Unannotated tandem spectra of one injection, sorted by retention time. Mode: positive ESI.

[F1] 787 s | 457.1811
Peak m/z,int
396.327,100.0
284.137,79.5
455.233,62.3
132.037,50.0
439.249,47.5
130.064,41.0
457.186,40.2
328.093,36.9
266.110,36.5
323.155,33.6

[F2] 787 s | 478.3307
Peak m/z,int
98.093,100.0
310.248,46.5
476.286,43.7
330.059,41.9
354.129,39.5
346.187,39.1
364.196,37.2
462.206,33.5
316.133,31.6
271.108,31.2

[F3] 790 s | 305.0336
Peak m/z,int
271.097,100.0
286.149,97.4
105.069,93.8
115.049,80.5
277.046,73.4
288.101,72.6
130.061,68.2
286.051,68.2
303.200,66.4
287.097,56.6

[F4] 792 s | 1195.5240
Peak m/z,int
598.266,100.0
599.268,40.3
433.187,13.1
334.154,10.9
600.272,10.0
288.135,9.9
306.161,9.6
435.197,7.5
1195.519,6.6
394.175,6.4

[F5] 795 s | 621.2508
Peak m/z,int
621.250,100.0
488.172,21.9
401.364,6.9
462.175,5.7
296.128,5.5
303.201,5.4
406.168,5.4
281.148,5.3
293.108,5.1
503.187,5.1

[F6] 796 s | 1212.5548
Peak m/z,int
620.249,100.0
598.270,83.0
599.263,32.4
615.288,27.2
621.249,23.8
288.131,18.2
616.286,14.8
435.196,13.7
306.156,12.6
580.258,11.4

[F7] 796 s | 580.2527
Peak m/z,int
578.338,100.0
578.216,95.1
372.100,94.4
400.354,67.5
311.220,64.2
334.169,64.2
406.073,62.6
285.130,61.8
319.104,59.3
318.125,56.1

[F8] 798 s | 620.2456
Peak m/z,int
620.250,100.0
400.346,15.9
618.237,12.3
275.082,9.1
601.268,9.0
385.143,8.3
335.157,7.9
264.070,7.8
376.105,7.8
435.211,7.4

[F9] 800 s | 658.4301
Peak m/z,int
658.428,100.0
407.097,1.9
372.145,1.4
393.140,1.3
412.292,1.1
311.184,1.1
373.175,1.0
264.071,0.9
347.055,0.9
400.348,0.9

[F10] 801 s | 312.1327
Peak m/z,int
312.134,100.0
294.130,16.5
109.036,16.2
266.132,15.8
283.060,14.8
295.127,14.8
284.136,11.3
169.076,10.1
115.049,8.5
255.055,8.5

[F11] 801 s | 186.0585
Peak m/z,int
102.044,100.0
115.057,97.0
129.059,57.4
103.056,50.5
107.052,47.5
110.063,42.6
116.055,40.6
99.003,39.6
102.956,8.9

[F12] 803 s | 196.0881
Peak m/z,int
115.052,100.0
117.062,66.2
91.053,41.3
116.048,37.7
103.051,33.6
107.047,22.2
118.059,17.8
125.051,15.5
141.049,15.0
94.056,14.5

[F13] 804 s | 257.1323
Peak m/z,int
115.057,100.0
118.062,74.8
117.056,69.8
104.059,65.5
96.043,53.0
128.060,42.9
103.052,41.2
113.068,41.2
94.063,40.3
135.096,40.3

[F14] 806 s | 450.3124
Peak m/z,int
450.313,100.0
435.172,14.4
414.346,12.8
98.092,8.8
407.189,5.2
415.342,4.6
372.134,3.6
257.119,3.3
294.070,3.2
328.289,3.2

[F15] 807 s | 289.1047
Peak m/z,int
289.104,100.0
108.033,46.8
151.046,46.8
107.042,33.7
271.159,32.7
109.061,27.8
147.110,27.8
272.119,27.8
104.045,26.3
264.069,24.9

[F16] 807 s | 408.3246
Peak m/z,int
408.321,100.0
406.310,5.4
389.241,4.0
355.208,4.0
318.126,3.8
375.230,3.8
392.284,3.8
298.095,3.7
111.043,3.4
393.295,3.4

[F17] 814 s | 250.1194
Peak m/z,int
134.046,100.0
107.036,52.3
182.052,34.7
109.050,26.5
150.001,15.4
108.041,11.4
135.047,8.7
183.050,4.9
165.026,4.8
125.003,4.3

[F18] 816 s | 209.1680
Peak m/z,int
123.088,100.0
98.055,66.2
122.084,65.2
115.061,61.3
108.069,40.8
95.055,39.0
91.049,36.3
105.053,25.4
107.060,25.4
106.066,16.6

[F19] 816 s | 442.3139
Peak m/z,int
442.313,100.0
394.307,34.3
440.289,8.1
396.318,7.9
395.319,6.3
380.291,5.5
381.296,3.0
260.247,2.7
303.054,2.6
352.304,2.6

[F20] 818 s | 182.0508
Peak m/z,int
107.052,100.0
119.056,40.8
134.050,40.2
109.073,35.2
103.055,29.1
91.046,25.1
136.113,25.1
150.001,24.6
95.079,23.5
92.023,21.8

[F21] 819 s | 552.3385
Peak m/z,int
552.336,100.0
537.212,86.8
535.292,79.9
550.218,69.4
550.344,66.7
121.063,59.0
533.214,58.3
272.091,53.5
535.098,52.1
308.138,49.3

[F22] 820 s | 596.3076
Peak m/z,int
120.077,100.0
431.233,42.6
465.219,41.0
466.209,38.0
578.302,36.4
318.146,34.4
449.236,30.1
596.309,28.6
413.219,28.1
403.235,20.6

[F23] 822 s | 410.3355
Peak m/z,int
410.337,100.0
112.108,6.6
394.302,4.4
408.285,3.4
98.094,2.9
408.184,2.2
380.285,1.4
114.089,1.4
395.152,1.4
283.084,1.1

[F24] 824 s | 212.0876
Peak m/z,int
140.050,100.0
113.037,34.4
115.052,26.8
141.052,24.4
114.035,20.7
166.051,9.5
167.070,8.4
91.053,6.9
95.077,6.1
101.034,5.3

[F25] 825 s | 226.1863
Peak m/z,int
108.068,100.0
91.049,93.8
118.065,69.1
125.138,55.7
182.084,54.6
105.063,50.5
114.092,50.5
126.086,50.5
127.111,49.5
120.039,46.4

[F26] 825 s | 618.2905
Peak m/z,int
321.173,100.0
120.072,90.1
398.340,80.2
599.178,65.7
603.213,65.7
317.134,63.3
338.159,58.0
598.219,58.0
601.311,56.5
378.143,53.4

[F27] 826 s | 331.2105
Peak m/z,int
95.081,100.0
331.208,30.9
271.085,13.6
277.211,13.3
300.103,12.9
110.108,12.7
97.024,11.6
287.084,11.5
120.084,10.7
315.149,10.4

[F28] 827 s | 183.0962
Peak m/z,int
121.075,100.0
122.082,69.5
94.059,61.8
107.059,48.1
135.088,46.6
123.084,42.7
109.075,38.2
103.050,35.1
140.104,33.6
93.056,32.8

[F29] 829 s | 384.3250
Peak m/z,int
384.326,100.0
382.153,24.8
98.092,8.4
134.045,3.3
382.287,2.0
108.054,1.2
282.144,1.2
289.196,1.2
276.096,1.2
293.120,1.2

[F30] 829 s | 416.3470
Peak m/z,int
416.350,100.0
398.341,55.3
399.340,15.6
414.335,8.6
98.094,7.5
414.194,2.9
399.141,2.2
397.328,2.0
302.084,1.9
258.082,1.7

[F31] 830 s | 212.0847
Peak m/z,int
140.047,100.0
115.055,79.2
113.036,46.0
98.058,39.7
185.059,26.3
91.053,20.8
138.126,16.3
109.109,16.1
94.059,15.0
121.089,15.0

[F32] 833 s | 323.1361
Peak m/z,int
118.064,100.0
277.135,89.0
130.064,71.2
91.048,66.4
132.085,51.0
117.057,46.6
115.061,38.4
146.059,30.6
305.123,23.4
323.136,21.4

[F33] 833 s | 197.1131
Peak m/z,int
123.088,100.0
149.105,44.7
121.078,31.8
135.093,30.3
108.073,27.4
95.058,20.7
122.082,12.2
124.082,11.5
134.090,10.5
163.012,9.7

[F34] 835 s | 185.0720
Peak m/z,int
103.058,100.0
130.063,51.7
113.036,38.3
112.014,34.9
105.066,31.5
94.049,30.9
131.083,30.9
102.041,30.2
104.058,28.9
118.058,28.2

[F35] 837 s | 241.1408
Peak m/z,int
115.051,100.0
117.061,94.3
103.050,37.9
132.078,33.2
130.066,28.9
131.069,28.2
116.051,25.4
128.076,25.0
120.050,20.0
96.077,17.1

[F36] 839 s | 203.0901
Peak m/z,int
103.049,100.0
157.073,58.5
130.060,47.4
115.061,38.8
118.058,34.2
128.143,30.3
109.085,26.3
140.047,26.3
95.090,25.7
120.080,25.7

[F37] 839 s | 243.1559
Peak m/z,int
105.071,100.0
115.053,96.7
132.080,71.7
116.048,70.8
119.056,69.2
103.050,61.7
109.064,50.0
117.061,48.3
159.087,48.3
128.069,47.5

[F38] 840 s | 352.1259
Peak m/z,int
336.096,100.0
292.128,64.3
303.107,45.0
306.137,44.3
316.086,33.9
335.117,28.7
154.062,28.4
290.117,26.6
325.109,26.6
257.106,25.6

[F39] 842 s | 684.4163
Peak m/z,int
398.338,100.0
684.416,87.4
667.388,42.7
399.356,35.9
682.229,33.8
400.354,31.8
668.383,26.6
399.181,23.6
337.136,21.2
121.065,18.9

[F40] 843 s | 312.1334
Peak m/z,int
266.136,100.0
310.090,30.8
130.064,22.3
299.064,13.9
185.079,11.7
167.055,10.6
269.124,9.9
283.110,9.5
296.114,9.5
109.026,8.9

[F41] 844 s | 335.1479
Peak m/z,int
335.147,100.0
333.139,22.7
319.130,16.6
261.106,13.3
290.115,12.7
120.039,10.6
262.120,10.6
158.078,10.3
109.072,10.1
283.134,9.4

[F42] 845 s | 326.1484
Peak m/z,int
280.149,100.0
324.218,30.5
324.074,27.8
154.063,22.1
105.035,17.2
144.049,16.7
269.091,15.4
281.151,13.8
110.057,12.9
270.190,12.6

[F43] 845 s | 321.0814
Peak m/z,int
303.078,100.0
288.044,68.9
304.082,37.2
247.098,15.6
116.043,12.3
289.044,12.0
105.034,9.2
118.065,9.0
301.123,8.4
103.050,8.2

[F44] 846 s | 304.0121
Peak m/z,int
262.004,100.0
304.014,75.8
263.998,55.4
288.978,55.4
130.056,47.8
302.234,39.5
262.988,35.7
144.080,35.0
128.043,34.4
118.063,33.8

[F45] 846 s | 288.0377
Peak m/z,int
270.092,100.0
286.139,92.3
129.064,88.5
272.131,83.6
144.044,75.9
269.158,75.9
260.047,71.1
157.070,68.3
103.051,66.3
270.974,52.9

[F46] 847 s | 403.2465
Peak m/z,int
401.361,100.0
400.359,17.3
98.090,5.1
385.231,4.1

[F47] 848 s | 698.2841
Peak m/z,int
370.137,100.0
535.214,43.8
698.284,37.1
670.283,31.2
388.156,27.8
329.153,26.5
518.210,19.2
512.208,18.5
371.134,16.4
671.298,16.0

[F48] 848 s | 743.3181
Peak m/z,int
419.172,100.0
271.122,83.0
626.256,54.5
136.077,54.0
350.145,51.8
306.172,51.3
327.154,51.3
367.195,51.3
296.135,50.3
130.065,49.7

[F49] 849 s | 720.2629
Peak m/z,int
720.269,100.0
410.131,28.9
718.236,13.7
326.142,13.4
435.153,13.1
557.220,12.4
372.138,12.2
717.449,11.8
420.247,11.3
398.347,11.1

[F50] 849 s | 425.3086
Peak m/z,int
407.340,100.0
423.293,93.3
423.144,85.5
407.109,84.4
291.112,76.7
293.090,70.0
119.083,65.5
351.087,65.5
340.940,64.4
344.086,61.1

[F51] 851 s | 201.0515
Peak m/z,int
130.065,100.0
103.051,83.0
115.056,68.0
128.051,26.5
102.044,26.0
131.067,18.5
140.052,13.6
201.048,11.9
129.053,11.6
116.048,10.3

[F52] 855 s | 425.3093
Peak m/z,int
406.161,100.0
334.152,67.7
109.072,66.9
312.130,59.0
366.108,49.6
308.135,48.0
327.112,48.0
267.077,44.1
326.092,43.3
380.120,43.3

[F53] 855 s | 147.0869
Peak m/z,int
129.072,100.0
91.051,84.8
103.051,78.0
128.064,61.9
105.067,55.9
102.042,44.1
127.098,33.9
117.071,25.4
104.991,9.3
106.073,9.3

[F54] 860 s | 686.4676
Peak m/z,int
686.463,100.0
98.087,1.4
684.194,1.4
348.135,1.3
380.324,1.2
359.150,1.0
422.219,1.0
386.108,0.9
294.134,0.9
391.242,0.9

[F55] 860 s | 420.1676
Peak m/z,int
420.167,100.0
303.108,34.6
374.168,33.9
261.077,23.0
418.333,11.7
96.046,11.5
401.213,10.5
138.121,10.2
418.208,10.0
307.081,9.6

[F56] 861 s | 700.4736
Peak m/z,int
700.480,100.0
398.330,5.7
420.170,5.5
279.149,4.6
547.326,4.1
407.161,4.1
336.204,4.0
390.162,3.9
590.233,3.9
389.159,3.8

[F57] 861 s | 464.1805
Peak m/z,int
464.184,100.0
284.144,52.6
462.217,46.0
318.151,36.3
289.089,35.3
315.149,31.5
305.063,30.1
115.050,27.3
130.060,26.3
404.126,24.9

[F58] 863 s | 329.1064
Peak m/z,int
329.107,100.0
314.079,27.3
296.064,13.2
257.117,8.0
268.049,7.8
256.093,6.8
311.159,5.0
105.067,4.6
107.011,4.4
285.111,4.4

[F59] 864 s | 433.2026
Peak m/z,int
431.244,100.0
415.137,55.3
120.088,51.1
388.149,48.2
270.151,47.5
275.143,46.1
261.119,45.4
430.973,45.4
300.142,43.3
398.234,42.6

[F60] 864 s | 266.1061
Peak m/z,int
266.108,100.0
91.049,90.3
103.050,60.2
105.067,59.1
119.082,57.0
128.067,55.9
132.072,52.7
130.058,51.6
92.051,49.5
121.063,48.4

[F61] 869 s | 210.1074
Peak m/z,int
115.054,100.0
116.052,31.8
117.055,29.1
128.054,12.2
140.043,10.9
142.056,10.3
98.054,7.1
118.058,5.5
143.057,5.5
130.058,5.1

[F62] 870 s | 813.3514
Peak m/z,int
813.352,100.0
372.154,25.5
390.178,20.4
446.105,19.5
274.062,17.7
371.159,12.8
149.065,11.9
348.164,11.9
451.140,11.9
417.201,11.5

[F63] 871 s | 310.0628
Peak m/z,int
279.076,100.0
105.028,18.1
263.006,15.8
103.049,13.0
275.172,8.4
280.099,8.2
293.118,8.1
277.095,7.9
116.053,7.7
130.065,7.4

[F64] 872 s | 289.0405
Peak m/z,int
274.009,100.0
272.251,90.1
272.040,74.0
103.047,70.3
289.039,60.4
91.045,57.8
273.127,42.2
115.055,41.7
273.034,39.6
116.060,37.5

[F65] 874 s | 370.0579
Peak m/z,int
326.100,100.0
284.115,70.9
368.165,63.3
344.105,58.6
292.035,54.0
101.056,50.6
319.226,48.1
297.116,45.1
351.221,35.0
105.041,34.2

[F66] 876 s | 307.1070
Peak m/z,int
105.033,100.0
263.118,25.5
130.066,13.4
106.039,8.1
264.116,4.4
307.105,4.1
131.064,3.9
290.099,3.4

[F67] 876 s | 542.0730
Peak m/z,int
542.078,100.0
348.082,10.1
105.063,9.3
130.060,9.1
256.082,8.8
524.211,8.6
428.048,8.3
410.152,8.2
392.194,8.0
289.100,7.7

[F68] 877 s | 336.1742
Peak m/z,int
336.173,100.0
103.052,34.5
105.071,25.0
130.076,18.6
104.052,13.3
106.070,13.2
319.212,11.1
301.111,10.9
143.071,10.2
296.121,9.1

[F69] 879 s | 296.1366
Peak m/z,int
117.027,100.0
280.105,98.0
109.073,75.8
91.049,70.7
277.093,66.7
167.056,63.6
137.100,51.5
238.053,49.5
118.065,47.5
97.061,46.5

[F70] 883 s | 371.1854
Peak m/z,int
371.185,100.0
131.087,7.8
281.098,7.6
353.200,7.3
105.069,7.2
307.165,6.7
312.086,5.7
279.145,5.6
337.147,5.4
297.180,5.3

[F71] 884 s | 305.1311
Peak m/z,int
122.082,100.0
105.034,60.2
137.055,47.7
303.158,42.6
97.066,40.7
121.073,37.1
257.119,31.5
160.058,29.2
288.158,27.8
138.091,26.4

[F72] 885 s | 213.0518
Peak m/z,int
115.057,100.0
102.036,46.9
98.058,37.5
138.124,30.4
109.097,25.7
111.085,18.0
121.076,18.0
146.052,17.1
130.036,16.8
95.082,14.7

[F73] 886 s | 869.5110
Peak m/z,int
451.113,100.0
317.084,88.7
431.173,88.7
385.235,87.3
279.100,78.9
446.265,70.4
494.255,70.4
464.272,69.0
766.646,69.0
393.091,66.2

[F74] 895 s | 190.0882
Peak m/z,int
104.045,100.0
103.053,96.6
91.052,74.4
115.058,69.2
145.076,65.8
130.057,57.3
107.064,50.4
118.061,49.6
117.059,44.4
133.076,36.7

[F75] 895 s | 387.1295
Peak m/z,int
342.314,100.0
385.143,95.2
287.098,94.4
274.094,91.1
371.241,73.4
129.070,71.0
356.181,71.0
98.096,69.4
327.086,68.6
342.055,68.6

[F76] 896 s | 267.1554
Peak m/z,int
109.022,100.0
105.058,79.2
148.056,68.8
140.082,54.2
152.054,52.1
121.102,50.0
143.049,47.9
150.027,46.9
91.054,45.8
238.102,45.8

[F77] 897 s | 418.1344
Peak m/z,int
416.357,100.0
372.140,56.0
107.048,28.3
302.104,25.0
96.040,24.2
416.143,19.0
98.093,18.5
328.297,16.8
109.058,16.3
150.130,14.6

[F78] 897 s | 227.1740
Peak m/z,int
105.036,100.0
95.085,58.5
107.045,58.5
109.034,45.7
123.084,43.3
109.088,39.0
115.049,36.0
114.082,34.8
97.063,32.3
116.051,32.3

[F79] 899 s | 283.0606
Peak m/z,int
92.042,100.0
105.067,94.2
281.129,66.4
269.058,62.3
108.064,58.2
265.008,57.4
115.059,52.5
113.033,47.5
265.125,45.9
130.078,45.1

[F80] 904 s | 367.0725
Peak m/z,int
268.028,100.0
144.041,50.7
349.237,35.5
269.030,30.6
149.032,28.7
365.121,28.5
250.012,27.9
321.111,21.4
331.172,19.5
148.012,18.2

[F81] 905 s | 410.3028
Peak m/z,int
410.306,100.0
130.065,62.5
98.094,13.5
296.136,8.2
284.144,6.3
103.050,3.3
329.093,2.6
394.261,2.0

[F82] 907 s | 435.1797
Peak m/z,int
306.125,100.0
277.088,65.6
433.122,65.6
121.059,63.2
130.071,60.0
299.113,60.0
318.064,53.6
419.137,50.4
272.064,46.4
408.218,46.4

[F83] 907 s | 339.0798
Peak m/z,int
279.785,100.0
275.024,93.8
322.056,61.2
324.125,53.5
337.170,52.7
307.117,51.2
289.065,43.4
319.118,41.9
279.161,38.8
292.991,38.8

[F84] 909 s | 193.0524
Peak m/z,int
122.064,100.0
134.100,52.1
151.071,51.0
103.055,50.0
136.045,46.9
159.055,45.8
94.023,44.8
120.071,42.7
123.024,42.7
133.074,41.7

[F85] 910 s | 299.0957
Peak m/z,int
105.032,100.0
107.051,70.0
103.051,45.7
115.053,40.7
281.078,35.4
282.148,30.7
299.099,29.6
269.078,28.9
152.077,25.4
151.034,23.9

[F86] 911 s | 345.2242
Peak m/z,int
109.098,100.0
293.206,54.2
105.064,54.0
299.092,46.9
327.199,29.9
272.093,29.7
271.092,26.8
109.024,25.4
280.036,23.7
327.091,21.8

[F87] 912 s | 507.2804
Peak m/z,int
345.226,100.0
109.100,43.3
127.036,23.8
255.106,17.3
505.300,13.6
339.084,12.6
95.081,12.5
327.221,12.3
251.079,11.7
328.226,11.7

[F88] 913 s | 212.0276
Peak m/z,int
115.054,100.0
109.011,72.1
98.060,45.8
136.020,28.4
108.005,21.4
140.052,20.0
96.001,19.9
91.049,19.2
123.011,15.6
94.991,12.8

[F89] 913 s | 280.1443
Peak m/z,int
280.141,100.0
118.062,42.4
130.059,41.4
106.067,38.7
278.135,37.7
163.084,34.0
105.038,25.7
150.011,23.0
95.079,22.0
263.110,20.4

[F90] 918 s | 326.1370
Peak m/z,int
280.139,100.0
281.142,33.3
262.099,19.4
130.070,15.7
112.038,13.9
140.049,11.5
117.061,8.4
308.102,8.1
104.054,7.0
282.137,6.8

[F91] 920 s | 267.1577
Peak m/z,int
120.048,100.0
131.086,75.2
107.056,47.0
265.203,45.3
252.096,44.4
124.023,41.0
265.122,32.5
130.064,30.8
148.037,30.8
103.047,29.1

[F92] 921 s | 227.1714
Peak m/z,int
95.083,100.0
109.100,46.5
107.084,37.7
121.096,33.6
91.050,32.4
93.065,25.6
99.041,20.2
105.060,17.8
110.058,17.0
111.076,13.6

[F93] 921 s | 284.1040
Peak m/z,int
284.106,100.0
140.050,68.8
167.061,45.2
100.075,20.1
141.049,14.5
142.033,12.9
269.075,11.3
114.038,8.3
115.049,6.7
238.097,6.7

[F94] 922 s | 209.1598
Peak m/z,int
115.054,100.0
98.056,35.3
140.051,12.8
107.053,10.5
97.039,9.7
114.039,9.7
95.080,8.8
111.101,8.4
105.065,8.1
109.063,7.6

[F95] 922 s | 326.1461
Peak m/z,int
280.144,100.0
326.148,67.7
281.141,29.4
140.049,11.4
185.069,10.5
264.085,10.5
130.063,9.9
115.046,8.4
262.103,7.7
310.086,6.9

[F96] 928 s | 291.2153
Peak m/z,int
273.025,100.0
289.298,98.9
275.191,83.0
275.100,81.8
276.115,80.7
171.104,68.2
260.030,68.2
174.050,65.9
121.071,60.2
91.053,59.1

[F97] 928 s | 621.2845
Peak m/z,int
334.164,100.0
326.148,90.7
288.137,82.9
456.199,79.0
375.199,76.1
474.207,65.4
376.248,51.2
577.340,51.2
342.085,50.2
357.119,49.8

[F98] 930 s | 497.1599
Peak m/z,int
479.158,100.0
495.365,16.7
461.148,10.9
480.173,9.6
91.054,9.1
260.132,8.7
323.087,8.4
462.146,8.4
356.104,8.3
327.083,8.2

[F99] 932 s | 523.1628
Peak m/z,int
523.161,100.0
369.098,84.9
505.147,42.3
308.072,12.9
353.074,11.9
370.099,11.3
520.253,10.3
137.062,10.0
309.095,9.5
325.079,8.5

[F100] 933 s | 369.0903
Peak m/z,int
351.074,100.0
353.127,27.4
323.079,26.7
315.224,26.4
317.212,19.0
352.076,17.3
311.078,16.5
266.089,12.8
343.121,12.4
107.075,11.8

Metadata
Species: Bacteria (unidentified marine isolate)
Mass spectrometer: micrOTOF-Q II
This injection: extract: ethyl acetate; material: bacterial culture extract; method: C18 reverse phase, ESI positive, micrOTOF-Q II; insecticidal activity class: C; medium: A1 liquid medium
Dataset: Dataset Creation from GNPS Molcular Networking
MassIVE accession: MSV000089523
